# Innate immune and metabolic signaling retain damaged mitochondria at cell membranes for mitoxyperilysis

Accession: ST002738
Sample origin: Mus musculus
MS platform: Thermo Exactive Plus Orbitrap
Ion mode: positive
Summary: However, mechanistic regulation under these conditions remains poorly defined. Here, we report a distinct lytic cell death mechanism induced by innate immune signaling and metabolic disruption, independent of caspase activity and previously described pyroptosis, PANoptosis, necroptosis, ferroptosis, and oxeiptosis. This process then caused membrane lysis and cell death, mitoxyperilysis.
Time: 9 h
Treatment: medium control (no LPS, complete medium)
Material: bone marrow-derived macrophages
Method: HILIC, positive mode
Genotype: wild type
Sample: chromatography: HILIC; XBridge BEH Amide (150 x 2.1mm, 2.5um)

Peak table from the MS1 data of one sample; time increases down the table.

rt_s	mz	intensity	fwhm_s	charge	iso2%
365	114.0661	2.8e5	51	-	-
365	200.0928	2.7e5	23	-	-
365	140.1180	2.6e5	25	-	-
367	165.0769	2.2e6	41	-	-
367	384.7708	1.8e6	16	2	-
367	124.0505	1.4e6	14	-	-
367	138.1024	1.3e6	41	1	-
367	149.0946	1.3e6	39	-	-
367	243.1696	1.2e6	41	1	-
367	181.1081	9.2e5	32	-	-
367	119.0814	8.5e5	60	-	-
367	154.0974	7.8e5	41	-	-
367	162.0898	5.4e5	48	-	-
367	100.0504	4.6e5	23	-	-
367	256.8496	4.5e5	21	3	-
367	188.0928	3.8e5	21	-	-
367	220.1188	3.3e5	32	-	-
367	485.3574	2.9e5	16	-	-
367	71.0604	2.8e5	39	-	-
367	144.0765	2.5e5	32	-	-
367	183.0875	2.4e5	37	-	-
370	150.0898	2.5e5	108	-	-
370	768.5331	2.5e5	18	-	-
370	169.0842	2.5e5	148	-	-
374	166.0973	1.5e6	39	-	-
374	138.0912	2.6e5	16	-	-
376	111.0664	4.8e5	53	-	-
379	201.1596	1.7e6	21	1	-
379	610.1821	9.7e5	37	1	25
379	182.0922	2.7e5	32	-	-
381	102.0549	2.6e6	16	-	-
383	124.0508	1.0e6	14	-	-
383	123.0427	2.6e5	37	-	-
388	213.1595	1.2e6	16	1	-
388	215.1751	6.4e5	25	-	-
388	526.3608	4.5e5	23	2	-
388	217.1543	4.2e5	25	-	-
388	663.4520	2.5e5	34	1	-
390	326.2679	2.7e5	97	-	-
393	169.1334	2.5e5	27	-	-
